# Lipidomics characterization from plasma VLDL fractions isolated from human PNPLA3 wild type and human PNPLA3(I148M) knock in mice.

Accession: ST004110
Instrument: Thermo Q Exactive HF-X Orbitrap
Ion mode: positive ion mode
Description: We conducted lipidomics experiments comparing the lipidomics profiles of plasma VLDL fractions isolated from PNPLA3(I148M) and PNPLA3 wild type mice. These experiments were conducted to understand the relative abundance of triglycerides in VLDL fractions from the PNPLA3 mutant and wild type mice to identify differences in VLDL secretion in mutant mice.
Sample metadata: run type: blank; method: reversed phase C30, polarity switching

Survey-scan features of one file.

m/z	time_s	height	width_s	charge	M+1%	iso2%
340.332	953	1.6e5	47	-	-	-
265.091	953	1.5e5	41	-	-	-
420.332	953	1.4e5	6	-	-	-
272.155	954	2.5e5	175	-	-	-
283.188	954	1.3e5	19	-	-	-
437.193	954	1.3e5	18	-	-	-
266.173	955	2.1e5	42	-	-	-
726.611	955	2.1e5	41	-	-	-
215.220	955	1.5e5	22	-	-	-
748.521	957	1.8e5	19	-	-	-
311.256	957	1.4e5	10	-	-	-
343.154	957	1.3e5	12	-	-	-
706.595	957	1.3e5	10	-	-	-
770.690	958	2.2e5	95	-	-	-
1000.902	958	2.0e5	16	-	-	-
231.159	958	2.0e5	65	-	-	-
231.135	958	1.8e5	80	-	-	-
231.120	958	1.7e5	26	-	-	-
488.504	958	1.5e5	10	-	-	-
551.241	959	1.7e5	32	-	-	-
293.172	959	1.4e5	6	-	-	-
1021.832	959	1.4e5	9	-	-	-
645.498	960	1.7e5	60	-	-	-
217.120	960	1.3e5	7	-	-	-
761.672	960	1.9e5	8	-	-	-
343.224	960	1.8e5	30	-	-	-
297.167	960	1.7e5	20	-	-	-
550.629	960	1.6e5	8	-	-	-
578.660	962	2.6e5	5	-	-	-
226.099	962	1.8e5	42	-	-	-
519.525	962	1.5e5	11	-	-	-
277.202	962	1.4e5	6	-	-	-
548.484	962	1.3e5	8	-	-	-
279.158	962	1.4e5	12	-	-	-
280.176	962	1.4e5	7	-	-	-
725.689	962	1.3e5	11	-	-	-
740.578	963	2.0e5	17	-	-	-
226.012	963	1.7e5	23	-	-	-
343.246	963	1.4e5	11	-	-	-
266.197	963	1.3e5	9	-	-	-
240.181	963	1.2e5	9	-	-	-
287.146	964	1.5e5	4	-	-	-
360.324	964	1.5e5	4	-	-	-
233.154	964	1.3e5	10	-	-	-
302.234	965	1.8e5	23	-	-	-
366.139	965	1.5e5	24	-	-	-
786.685	966	2.6e5	58	-	-	-
288.253	966	2.3e5	68	-	-	-
249.171	966	2.1e5	71	-	-	-
327.008	966	1.8e5	55	-	-	-
685.203	966	1.6e5	9	-	-	-
512.301	966	1.4e5	8	-	-	-
251.125	966	1.4e5	20	-	-	-
207.149	966	1.3e5	5	-	-	-
606.602	967	2.5e5	31	-	-	-
254.161	967	2.4e5	48	-	-	-
204.117	967	2.0e5	65	-	-	-
313.996	967	2.0e5	21	-	-	-
497.425	967	1.8e5	29	-	-	-
231.093	968	3.5e5	46	-	-	-
744.672	968	2.8e5	49	-	-	-
408.332	968	2.2e5	14	-	-	-
226.130	968	2.1e5	50	-	-	-
345.188	968	1.7e5	40	-	-	-
566.570	968	4.5e5	11	-	-	-
853.170	968	3.5e5	5	1	81	-
1316.296	968	3.3e5	4	1	94	-
231.145	968	3.1e5	49	-	-	-
567.491	968	2.7e5	14	-	-	-
475.462	968	2.7e5	253	-	-	-
283.213	968	2.5e5	61	-	-	-
279.181	968	2.4e5	56	-	-	-
489.478	968	2.2e5	65	-	-	-
453.398	968	2.2e5	64	-	-	-
557.446	968	2.2e5	37	-	-	-
634.633	968	2.1e5	19	-	-	-
290.234	968	2.1e5	116	-	-	-
329.005	968	1.5e5	40	-	-	-
224.866	969	4.2e5	10	-	-	-
243.156	969	2.9e5	244	-	-	-
243.019	969	2.6e5	98	-	-	-
760.579	969	2.6e5	29	-	-	-
214.050	969	2.6e5	99	-	-	-
1323.376	969	2.4e5	4	-	-	-
429.319	969	2.0e5	42	-	-	-
658.625	969	1.6e5	6	-	-	-
283.080	970	3.6e5	55	-	-	-
815.215	970	3.4e5	5	-	-	-
415.127	970	3.0e5	5	-	-	-
337.234	970	2.2e5	19	-	-	-
323.145	970	2.1e5	37	-	-	-
268.140	970	2.0e5	102	-	-	-
689.524	970	1.8e5	18	-	-	-
313.117	970	1.7e5	34	-	-	-
323.219	970	1.6e5	33	-	-	-
224.863	971	4.9e5	8	-	-	-
1300.323	971	4.8e5	7	-	-	-
227.187	971	3.2e5	28	-	-	-
309.203	971	2.5e5	49	-	-	-
437.361	971	2.5e5	85	-	-	-
255.218	971	2.4e5	79	-	-	-
308.243	971	2.3e5	85	-	-	-
311.256	971	2.0e5	11	-	-	-
255.145	971	1.9e5	27	-	-	-
240.153	971	1.7e5	16	-	-	-
733.550	971	1.5e5	12	-	-	-
257.172	972	2.8e5	27	-	-	-
288.922	972	2.6e5	114	-	-	-
227.212	972	2.1e5	4	-	-	-
261.196	972	1.6e5	7	-	-	-
238.166	972	1.6e5	10	-	-	-
202.138	973	2.8e5	210	-	-	-
341.109	973	2.1e5	6	-	-	-
684.203	974	2.2e5	43	-	-	-
277.069	974	2.2e5	44	-	-	-
267.157	974	2.2e5	23	-	-	-
542.427	974	2.1e5	27	-	-	-
204.159	974	2.1e5	34	-	-	-
231.135	975	2.5e5	11	-	-	-
340.332	975	1.8e5	23	-	-	-
291.254	975	1.4e5	8	-	-	-
297.203	978	1.6e5	9	-	-	-
664.643	978	1.5e5	13	-	-	-
638.628	978	1.4e5	11	-	-	-
283.187	978	1.4e5	9	-	-	-
504.497	978	1.3e5	3	-	-	-
550.629	979	1.4e5	11	-	-	-
392.288	979	1.4e5	7	-	-	-
228.146	979	1.4e5	13	-	-	-
319.284	980	2.2e5	44	-	-	-
211.092	981	2.1e5	13	-	-	-
274.201	981	1.9e5	11	-	-	-
266.197	981	1.8e5	11	-	-	-
331.209	981	1.6e5	13	-	-	-
747.567	981	1.6e5	20	-	-	-
255.145	981	1.5e5	4	-	-	-
309.131	981	1.4e5	8	-	-	-
265.202	982	2.2e5	42	-	-	-
231.120	982	1.6e5	14	-	-	-
1131.297	983	3.1e5	12	1	104	73
1130.296	983	2.5e5	12	-	-	-
209.165	983	1.8e5	11	-	-	-
623.555	984	1.6e5	19	-	-	-
724.517	984	1.6e5	9	-	-	-
1003.843	984	1.5e5	7	-	-	-
285.298	984	2.0e5	27	-	-	-
313.162	984	1.9e5	54	-	-	-
548.484	984	1.9e5	41	-	-	-
252.145	984	1.6e5	16	-	-	-
384.347	984	1.4e5	14	-	-	-
590.607	984	1.4e5	7	-	-	-
509.494	984	1.4e5	7	-	-	-
673.530	984	1.3e5	5	-	-	-
330.031	984	1.2e5	12	-	-	-
634.633	985	1.5e5	17	-	-	-
297.167	985	1.4e5	5	-	-	-
266.147	985	1.3e5	5	-	-	-
360.323	986	1.6e5	11	-	-	-
675.658	986	1.5e5	10	-	-	-
279.158	986	1.5e5	5	-	-	-
293.172	986	1.5e5	6	-	-	-
252.181	986	1.3e5	6	-	-	-
506.472	987	5.0e5	16	-	-	-
507.474	987	3.1e5	23	-	-	-
261.196	987	1.7e5	16	-	-	-
226.012	987	1.4e5	21	-	-	-
585.477	988	1.7e5	19	-	-	-
429.319	988	1.6e5	4	-	-	-
339.214	988	1.4e5	8	-	-	-
409.198	988	1.3e5	18	-	-	-
588.557	989	4.7e5	10	1	35	-
593.512	989	2.0e5	10	-	-	-
595.523	989	2.0e5	41	-	-	-
215.175	989	1.4e5	11	-	-	-
537.526	990	1.4e5	7	-	-	-
801.495	990	1.4e5	10	-	-	-
228.117	990	1.3e5	10	-	-	-
265.239	991	2.3e5	83	-	-	-
1001.907	991	1.2e5	8	-	-	-
706.594	992	1.5e5	8	-	-	-
241.096	992	1.5e5	16	-	-	-
257.136	992	1.9e5	20	-	-	-
277.202	992	1.6e5	12	-	-	-
229.105	992	1.6e5	12	-	-	-
240.181	992	1.5e5	19	-	-	-
282.117	992	1.5e5	13	-	-	-
645.498	992	1.3e5	9	-	-	-
740.578	993	2.4e5	21	-	-	-
965.914	993	2.3e5	28	-	-	-
759.673	993	2.1e5	48	-	-	-
309.130	993	1.6e5	11	-	-	-
766.717	993	1.3e5	7	-	-	-
257.161	994	2.1e5	42	-	-	-
305.029	994	2.0e5	40	-	-	-
747.681	994	1.9e5	4	-	-	-
743.678	994	1.7e5	37	-	-	-
664.644	994	1.5e5	19	-	-	-
532.529	994	1.3e5	11	-	-	-
275.124	995	2.7e5	84	-	-	-
333.240	995	1.6e5	10	-	-	-
